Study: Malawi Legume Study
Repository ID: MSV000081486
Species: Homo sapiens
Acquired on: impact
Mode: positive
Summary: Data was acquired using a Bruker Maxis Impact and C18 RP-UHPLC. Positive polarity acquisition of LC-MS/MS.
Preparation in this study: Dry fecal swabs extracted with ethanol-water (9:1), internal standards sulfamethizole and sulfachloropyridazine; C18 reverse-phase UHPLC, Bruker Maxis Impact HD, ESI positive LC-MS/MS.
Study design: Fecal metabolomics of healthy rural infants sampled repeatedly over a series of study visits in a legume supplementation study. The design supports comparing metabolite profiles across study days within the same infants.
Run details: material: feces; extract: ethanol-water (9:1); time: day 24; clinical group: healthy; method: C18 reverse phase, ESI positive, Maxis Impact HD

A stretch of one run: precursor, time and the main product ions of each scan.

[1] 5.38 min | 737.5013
mz: 84.9505,102.0700,163.0377,176.8908,184.0721,187.0734,214.8814,248.9162,318.2124,411.9405,414.7886,421.3608,429.2955,447.8419,459.0815,478.0922,521.0071,528.9787,556.2694,566.4029,570.0945,581.1160,612.5977,631.1024,632.9857,653.0511,663.2707,666.1833,670.8724,671.1265,678.3552,698.6031,711.4921,735.3268,735.5698,737.5032
int: 52,92,60,67,132,62,120,55,47,60,57,47,70,47,50,65,52,82,50,50,77,67,62,75,55,85,52,102,60,60,90,60,62,52,52,999

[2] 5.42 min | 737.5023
mz: 85.0692,184.0705,185.0766,208.0143,249.0610,268.9019,313.0639,313.2027,367.0896,369.0464,389.4019,403.9573,408.9840,440.2818,488.1388,515.7781,551.3457,557.9986,580.6893,602.2989,618.7371,627.0426,639.3201,655.7933,658.7445,668.5388,674.9921,677.8822,681.2002,688.9780,691.0419,708.8057,713.9431,733.5927,735.1893,737.5024
int: 13,31,14,15,17,15,13,19,14,15,22,16,19,25,15,13,12,16,15,15,13,12,15,13,16,14,12,17,16,13,13,16,17,17,23,999

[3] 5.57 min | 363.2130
mz: 144.0820,149.0949,172.0323,179.9756,184.0747,190.9626,191.0254,192.0614,195.0208,236.9585,250.9386,267.2694,269.0956,272.0182,276.9926,300.1375,309.0261,318.9939,323.0155,323.1785,344.2070,350.0753,355.2224,363.2143
int: 58,43,52,39,50,41,43,71,39,41,43,47,54,50,47,37,56,43,47,56,60,47,110,999

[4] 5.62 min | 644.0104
mz: 115.0460,136.9233,154.9296,158.9240,159.1245,171.0097,208.1146,208.9628,238.8658,253.0254,264.2817,291.1873,310.9997,317.0631,340.2863,376.0019,413.2984,427.3510,433.0284,439.8223,459.3102,480.8940,521.2630,530.0263,539.2846,557.2789,558.3041,575.7216,582.0674,594.3021,598.3109,602.8805,616.3188,619.0920,622.5960,644.0176
int: 89,73,145,109,158,102,76,79,76,76,102,79,152,165,76,92,82,99,79,76,89,109,142,92,76,350,79,89,105,76,171,82,125,89,165,999

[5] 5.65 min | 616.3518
mz: 185.9501,188.0914,204.9709,206.9641,210.9179,212.9140,225.9266,227.9238,229.9202,245.9360,246.9186,247.9265,248.9193,254.9245,269.9385,286.0714,287.9443,289.9456,290.9222,309.9487,313.2744,314.2699,329.9615,331.9534,351.9536,393.9721,413.9730,455.9811,475.9960,532.2996,533.3100,540.0098,558.0144,580.3238,598.3391,616.3467
int: 426,443,341,232,239,310,461,243,317,658,482,267,267,236,376,225,310,250,485,211,813,232,324,274,383,746,320,514,341,616,500,616,211,570,274,999

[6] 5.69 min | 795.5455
mz: 162.9181,180.0899,184.0738,234.0952,301.1603,320.3512,331.2883,343.1146,373.0170,402.9317,414.0305,416.8856,436.6835,461.3195,465.0207,501.1948,501.3612,539.5386,542.2405,587.1209,588.1796,593.2812,602.3461,613.5815,625.2692,694.0295,706.0529,711.7346,716.7397,718.0114,745.4122,748.9694,777.0637,793.4805,793.5425,795.5469
int: 18,26,21,22,18,26,19,22,21,23,24,20,38,21,24,20,28,22,21,19,19,24,30,21,24,21,18,20,23,20,22,18,32,25,21,999

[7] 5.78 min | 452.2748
mz: 95.0863,109.0971,123.1164,131.9999,174.9392,175.1194,184.0669,221.0865,231.0518,239.2282,246.9160,274.8928,282.2762,286.8068,311.2573,312.2621,313.2197,313.2722,313.9570,314.2774,323.1537,338.2065,342.2370,353.0172,363.0927,369.3533,404.0189,404.2094,405.7173,411.6589,436.2656,439.0261,450.2610,450.2991,450.3537,452.2733
int: 29,26,55,27,26,35,42,26,35,36,38,35,73,36,369,88,108,999,28,262,27,35,29,32,37,31,32,29,27,31,56,32,33,27,56,35

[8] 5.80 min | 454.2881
mz: 85.1038,109.1008,127.0165,198.0505,282.2767,311.2597,312.2607,313.2723,314.2778,315.2802,342.6733,393.2475,436.2815,452.2705,452.3123,452.4248,454.2906
int: 21,26,21,24,84,92,22,999,184,36,24,57,122,28,52,34,106

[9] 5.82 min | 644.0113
mz: 83.0859,131.0331,144.0728,154.9326,173.0208,183.0051,203.1050,207.0076,208.9681,231.9802,260.8627,273.9716,274.9973,300.2818,317.0629,335.0060,378.7040,390.4056,392.3224,460.1246,497.6807,502.2572,521.2594,537.6651,539.2726,540.2777,557.2217,557.2849,558.3112,575.2868,593.2961,598.3142,608.1702,626.3437,641.2745,644.0117
int: 98,91,102,180,139,142,115,528,176,173,129,91,91,125,139,108,129,112,122,105,112,108,132,115,474,247,125,999,95,132,210,305,115,122,98,884

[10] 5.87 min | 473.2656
mz: 85.0303,117.0728,137.1255,140.0711,144.1088,165.0861,187.1413,194.9767,195.0014,199.0589,313.0724,313.2739,327.0628,346.0284,348.0382,394.1118,394.2324,409.6992,412.2575,413.1462,415.2318,416.2258,421.0200,433.2294,434.1969,434.2599,435.2263,442.7408,444.7214,449.1911,454.0822,456.0868,470.3254,470.4187,471.3457,473.2631
int: 221,86,93,100,93,97,86,114,135,83,121,349,173,114,232,100,107,104,121,111,190,97,114,999,118,97,86,221,97,118,100,228,131,86,221,93

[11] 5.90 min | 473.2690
mz: 79.0559,87.0342,87.1010,120.9640,145.9960,155.0819,160.9774,172.9525,195.0022,246.9797,270.9240,308.9374,313.2221,313.2730,314.2763,327.0819,334.1332,346.0374,346.6819,415.2164,416.2021,431.1971,433.2310,434.2511,443.2487,449.1913,451.7986,453.2480,456.0825,457.1004,467.1950,467.2279,470.2884,470.3297,471.1525,471.3361
int: 55,61,44,101,44,44,63,80,147,67,78,59,69,204,88,51,65,50,59,111,46,84,999,80,78,55,46,61,51,44,78,44,53,84,57,118

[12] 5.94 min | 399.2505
mz: 83.0885,90.9846,97.0675,101.0958,102.0981,129.0650,133.9760,139.1102,140.0674,143.0154,161.0146,167.0846,199.0708,200.0732,201.0656,211.1012,213.1243,213.9434,219.0492,238.2893,251.9213,282.1534,299.0591,299.1581,300.1666,301.1573,323.1950,333.2855,339.2437,348.6994,351.9623,356.9882,364.2464,368.0010,376.8983,399.2546
int: 74,100,50,380,63,50,53,79,53,66,100,79,688,66,63,74,63,100,55,140,113,58,58,999,179,84,53,63,66,53,74,61,63,97,97,783

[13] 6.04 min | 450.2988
mz: 81.0735,85.1061,98.9847,99.9857,132.0148,136.9358,155.0016,184.0750,190.9561,191.0611,197.1340,227.0337,228.9801,236.1513,262.8944,278.2881,279.2862,282.2703,293.2415,297.2884,313.2051,313.2746,324.1431,352.1777,357.2704,371.6652,376.2522,393.8397,395.0033,402.2412,406.3227,418.3148,431.3008,436.2809,440.7222,450.3034
int: 83,85,115,93,60,70,63,75,58,63,83,65,68,83,63,128,58,123,88,60,65,999,58,58,80,58,85,80,78,65,85,83,73,83,58,642

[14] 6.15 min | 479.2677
mz: 85.0301,117.9982,120.9668,121.0961,137.0968,167.0074,169.0942,194.9922,198.0488,201.0563,226.0453,229.0224,229.0769,240.1012,249.0237,257.2121,303.0062,308.2936,339.1683,339.2896,340.2927,348.6759,354.3154,415.0729,415.2278,416.6867,417.2313,433.2318,434.2368,434.5130,451.2779,452.2718,455.5192,462.3010,465.7984,476.2987
int: 64,48,50,64,50,52,56,60,62,60,66,50,64,66,52,66,54,94,56,999,189,50,82,58,94,58,54,273,64,64,115,74,70,185,86,97

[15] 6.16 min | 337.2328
mz: 109.1076,128.1445,154.1594,167.1098,172.9574,177.1251,179.0096,195.1369,199.0792,207.0760,239.9888,249.1789,253.0871,269.9107,273.1465,274.9156,278.2204,279.2328,281.1095,294.1299,296.2567,310.2696,325.9411,333.0980,334.9620,335.2305
int: 756,560,634,658,439,999,609,585,585,512,560,585,560,487,682,512,634,390,487,682,682,585,463,536,536,585

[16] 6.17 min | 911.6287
mz: 146.9822,184.0747,218.0670,263.0743,313.2656,323.2249,364.8510,408.3748,435.0528,463.2304,468.3297,486.9479,495.0321,518.3199,548.8099,570.2268,571.2391,573.0276,579.5137,594.6702,601.2018,621.3105,627.2149,629.2339,657.1389,664.2488,666.1281,674.1988,675.8255,716.3017,719.2781,751.0658,754.9824,829.6821,831.1411,911.6375
int: 60,87,60,81,81,63,60,75,66,69,85,63,75,208,66,66,97,69,100,94,66,60,60,91,60,60,60,66,60,78,72,69,63,69,69,999

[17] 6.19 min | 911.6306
mz: 104.1014,159.0947,181.1294,184.0733,194.9359,205.0962,254.0742,256.9655,265.0132,268.1681,271.9516,297.2023,304.1693,314.3049,355.0878,369.1612,369.3549,410.2073,420.2159,459.2545,471.0714,480.9057,482.2483,491.6980,496.3396,498.2908,567.1635,576.2773,622.0367,623.0137,623.3549,742.1719,778.6425,807.1264,813.6511,911.6300
int: 45,45,41,39,39,48,69,41,41,58,52,52,48,41,39,39,45,46,45,54,45,52,45,39,45,102,56,43,58,50,59,45,46,41,46,999

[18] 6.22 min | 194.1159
mz: 121.0306,135.0421,136.9300,176.9972,182.0966,194.1167
int: 121,371,57,54,115,999

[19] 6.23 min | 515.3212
mz: 104.1066,120.9688,121.1032,149.1124,152.1552,190.0877,192.9578,230.1513,232.9183,251.0265,265.2528,271.2372,295.1706,313.2859,324.2827,327.2691,341.2196,341.2845,351.2485,378.2539,394.3426,402.0574,415.1853,416.2067,440.1810,451.2095,459.2447,478.3282,484.3314,494.3888,496.2975,509.1868,513.0580,513.3055,513.3490,515.3160
int: 299,122,108,108,69,59,66,82,66,82,79,62,79,148,89,141,69,214,79,62,89,72,59,56,72,56,233,66,72,125,141,72,112,62,85,999

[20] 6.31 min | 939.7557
mz: 321.2096,339.2194,340.2229,345.2368,357.2303,358.2341,375.2406,376.2447,639.4877,640.4922,641.4945
int: 104,388,88,109,480,109,209,42,999,407,104

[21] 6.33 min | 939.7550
mz: 321.2086,339.2200,340.2228,345.2366,357.2295,358.2336,375.2404,376.2452,639.4875,640.4909,641.4929
int: 107,425,91,149,466,107,209,42,999,393,89

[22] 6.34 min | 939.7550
mz: 321.2084,339.2195,340.2230,345.2365,357.2303,358.2325,375.2417,376.2422,639.4881,640.4907,641.4937
int: 80,344,58,75,424,83,192,35,999,394,101

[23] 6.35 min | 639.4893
mz: 99.1232,264.2642,274.0805,321.2111,339.2190,340.1898,340.2221,341.2295,355.2185,357.2325,358.2327,375.2408,376.2427,639.4880
int: 16,16,18,84,747,20,146,21,15,681,150,275,66,999

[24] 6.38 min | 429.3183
mz: 117.0907,135.1229,137.0937,165.1035,190.9525,191.1062,196.0631,201.1638,213.1176,242.1357,285.2308,288.6844,299.2369,301.0391,309.2769,311.0486,337.2501,339.2236,344.2208,349.2577,355.1668,357.2528,376.2297,391.1679,395.3260,395.3694,403.2274,403.7236,405.2624,407.1938,408.4706,412.0252,426.3611,427.3087,427.3618,429.3188
int: 86,66,58,69,78,58,72,60,107,63,52,63,89,66,78,75,72,164,69,58,132,72,55,69,58,63,72,55,60,60,83,95,83,104,115,999

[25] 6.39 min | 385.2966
mz: 84.0868,100.9914,120.0291,123.1070,129.1012,168.0948,172.9539,179.9121,192.8875,197.0877,209.0722,240.1665,279.8023,282.2882,283.0963,305.8936,310.3029,314.2071,316.2242,318.9948,319.6901,322.2157,338.3071,339.2236,341.2017,345.2012,357.2341,358.2282,359.2679,368.3427,369.0187,369.2909,375.2383,380.8565,383.2975,385.2924
int: 74,85,57,74,62,68,62,59,65,76,54,74,65,71,74,91,59,51,57,65,150,54,62,54,79,79,125,59,65,48,57,51,96,85,62,999

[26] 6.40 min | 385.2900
mz: 95.0871,109.1012,124.0805,144.9888,147.1148,148.0574,151.1502,208.1444,236.8754,241.1934,255.1621,262.2114,270.8853,280.9394,297.2711,309.1783,315.1427,321.2018,323.3078,325.2488,326.3271,331.2025,339.2116,341.1950,345.2402,345.9627,348.2367,356.2591,357.2303,360.2599,367.3248,375.2365,380.9347,382.1055,383.2581,385.2914
int: 75,53,85,68,78,49,41,102,49,51,68,49,51,49,49,63,41,44,53,68,49,56,66,63,51,51,46,83,105,95,109,85,63,73,49,999

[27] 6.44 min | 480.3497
mz: 86.0978,88.0411,104.1082,124.9994,139.1141,154.9946,155.0139,166.0921,184.0745,185.0012,226.9702,232.9118,233.1778,234.9268,240.0990,247.0477,279.0837,308.2798,308.3051,318.6965,339.2907,340.2975,341.3026,343.2986,355.2311,369.3521,381.1900,421.2654,433.4299,439.3012,443.3502,448.7871,457.0325,464.3019,477.2671,480.3458
int: 70,59,372,108,146,56,56,73,258,88,59,73,59,64,67,67,100,59,62,103,363,126,548,59,97,82,59,62,88,85,114,64,67,59,62,999

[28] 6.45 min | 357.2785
mz: 83.0852,85.0610,85.1039,92.0737,97.0996,107.0881,125.9035,131.0824,145.0937,147.0831,149.1316,154.9443,160.0022,163.1486,167.1035,207.1330,215.1797,215.9897,221.1564,243.2234,244.1697,247.1716,261.1786,263.2111,264.2103,264.2697,273.7977,278.2773,281.8506,314.0961,317.1255,328.1342,338.3248,339.2498,355.2781,357.2747
int: 89,75,70,81,83,97,110,81,83,67,86,83,67,218,86,70,143,89,118,83,78,75,70,97,89,86,67,70,97,78,75,83,159,86,178,999

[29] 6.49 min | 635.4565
mz: 125.0217,195.1158,199.0929,213.0488,217.1056,227.1034,232.0866,266.2835,272.1361,274.0856,287.1109,321.2365,322.2480,336.8922,337.0593,337.1050,337.1622,337.2056,338.1101,338.2112,343.2183,352.0877,355.2152,356.2194,361.2404,373.2260,374.2301,375.2413,392.2318,479.2014,485.0447,496.4056,520.3503,635.4581
int: 22,21,33,22,45,28,25,22,25,25,22,159,25,23,22,241,20,104,67,73,49,28,999,214,20,940,138,28,21,23,22,23,23,916

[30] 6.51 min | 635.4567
mz: 156.0783,172.1158,187.0637,203.0234,203.1784,227.0276,232.0688,257.9335,262.0014,280.2630,282.2669,303.1554,313.0699,317.2255,321.2394,337.0973,337.2052,337.3815,338.1082,355.2139,356.2221,357.2192,372.1847,373.2254,374.2272,397.2785,415.3121,444.3204,454.2959,483.7741,489.6783,523.0443,552.1321,589.8438,593.2585,635.4536
int: 81,62,81,52,62,93,62,71,55,55,66,52,71,55,339,211,223,55,112,999,157,130,55,802,275,55,57,52,55,64,74,57,55,95,62,923

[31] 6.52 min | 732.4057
mz: 87.0480,89.0634,125.0009,179.9743,184.0725,185.0694,202.0709,221.0545,263.0439,310.2968,317.9650,373.1479,401.3033,402.9938,418.9462,437.2004,451.0929,469.0273,492.8220,582.2929,583.2252,583.2551,591.5418,595.3437,606.6572,612.4294,628.3785,644.0108,654.5117,684.3862,708.6630,712.0270,713.5765,728.8402,729.4075,732.4149
int: 32,50,26,32,999,28,28,45,26,27,27,32,30,26,47,26,27,30,27,27,31,28,32,28,31,35,35,35,35,36,32,30,28,31,34,146

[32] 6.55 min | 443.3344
mz: 117.0726,133.0994,136.9304,148.1173,149.0242,161.1326,172.1307,182.0750,184.0567,184.1252,196.8859,206.9272,233.0638,258.1196,263.2275,299.2650,315.1913,317.9853,337.1639,349.1539,357.2087,359.1844,367.7882,374.2344,394.9059,402.2688,423.0720,424.2915,425.3813,431.4852,431.7714,433.8740,435.2845,441.3592,443.3319
int: 50,41,35,45,73,99,50,50,43,50,39,54,56,56,50,41,110,58,63,39,43,35,39,35,60,69,35,65,54,54,56,47,50,41,999

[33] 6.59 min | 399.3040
mz: 83.0255,91.0541,126.9631,128.9900,140.0627,142.0884,147.1149,191.1544,199.0693,220.9428,228.9330,235.1945,266.9229,299.1624,300.0816,306.9540,317.1978,331.2180,339.2260,341.2538,365.9847,368.2519,369.7950,373.2364,374.0205,379.3251,383.9604,391.7387,393.9592,397.1125,399.3080
int: 53,60,62,44,33,44,44,44,35,38,62,44,33,46,51,33,172,46,93,44,49,46,59,44,40,46,77,53,48,33,999

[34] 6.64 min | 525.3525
mz: 88.0381,98.9865,106.0514,109.0507,155.0234,175.1228,184.0719,185.0433,186.1195,208.0991,240.2551,242.0485,244.1680,283.0026,321.1911,339.3058,341.3128,342.3180,342.9013,343.3172,350.3784,368.1952,368.4081,386.2765,399.0306,422.2547,426.3935,462.4093,465.2259,502.0094,505.1267,522.3705,522.4272,522.8420,523.3582,525.3474
int: 139,130,94,80,77,74,663,74,65,74,103,106,91,65,94,112,318,97,80,71,109,91,94,85,85,103,71,71,80,82,85,189,88,71,71,999

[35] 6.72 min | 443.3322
mz: 95.0916,109.1015,136.1289,136.9780,137.0235,149.0161,165.0903,185.1387,186.0495,189.0042,242.2943,244.9511,261.9002,268.0771,281.7962,295.1910,300.2681,333.0987,335.1656,337.1998,337.2428,357.2926,377.2650,378.1885,378.2175,378.2669,396.2253,399.3809,408.2085,409.2085,414.7746,425.3292,440.4034,441.2832,441.4378,443.3332
int: 37,24,19,21,13,30,17,32,32,16,22,16,21,18,17,18,19,19,16,15,14,24,121,14,14,17,19,23,14,15,34,26,20,26,15,999

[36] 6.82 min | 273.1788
mz: 86.9243,88.0391,90.0682,107.0317,109.1023,132.1152,144.0987,199.1030,213.2073,227.1205,230.2253,231.2219,233.2234,248.2340,254.1939,254.2432,255.1275,255.2480,273.1804
int: 64,44,39,39,51,43,38,43,61,41,47,39,36,34,75,64,41,52,999

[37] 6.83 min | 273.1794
mz: 97.0987,125.0669,163.0287,212.1784,213.2109,229.2214,230.2164,232.2329,240.0508,248.2255,251.1231,255.1650,258.2088,259.0977,271.2299,271.3191,273.1791
int: 30,45,30,32,42,75,108,33,27,75,58,37,52,42,43,185,999

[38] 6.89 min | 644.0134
mz: 136.9316,140.0650,163.0768,165.0952,184.0729,192.9552,200.0118,214.9419,226.9525,251.0296,257.2114,270.1370,314.2883,339.0502,357.2226,365.1882,422.1616,425.0177,428.2762,458.2770,470.1984,471.3962,472.3909,508.4823,530.3843,558.5057,562.2009,592.9179,611.0353,614.2014,614.5554,623.0560,641.3901,642.4076,642.4746,644.0168
int: 145,91,74,102,54,57,74,57,57,74,71,71,85,62,62,54,68,99,88,79,77,57,57,77,65,74,88,105,97,74,57,68,60,99,60,999

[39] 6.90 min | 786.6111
mz: 89.0659,164.0678,183.1719,184.0716,185.0818,186.1297,252.2630,264.2643,265.2763,283.0228,292.2542,304.1752,305.1994,317.0618,327.2256,343.2315,369.8800,421.1621,480.2968,510.4900,522.5299,526.5003,559.5007,587.6136,601.5510,604.6085,607.6915,653.4411,654.8380,665.6379,684.4401,766.6564,767.5468,782.5767,784.5836,786.6089
int: 27,35,28,999,59,41,28,94,49,30,27,30,32,28,35,28,39,27,62,34,37,30,27,35,30,35,34,35,30,32,28,62,31,45,41,146

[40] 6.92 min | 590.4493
mz: 98.9853,109.0301,124.9978,178.0505,184.0716,185.0759,211.2234,282.2466,283.0232,283.0544,300.1284,313.2735,321.2350,328.1594,343.1389,343.1625,352.9065,373.2688,384.1264,390.9372,399.1890,457.3463,479.2269,515.2556,519.2659,522.8703,524.6646,530.4346,540.0678,553.4088,559.3090,565.0109,587.5628,588.2568,588.4464,590.4523
int: 83,63,115,66,210,60,60,80,77,55,55,63,72,98,89,106,63,57,98,80,77,77,66,112,60,60,86,83,57,95,92,63,57,100,77,999
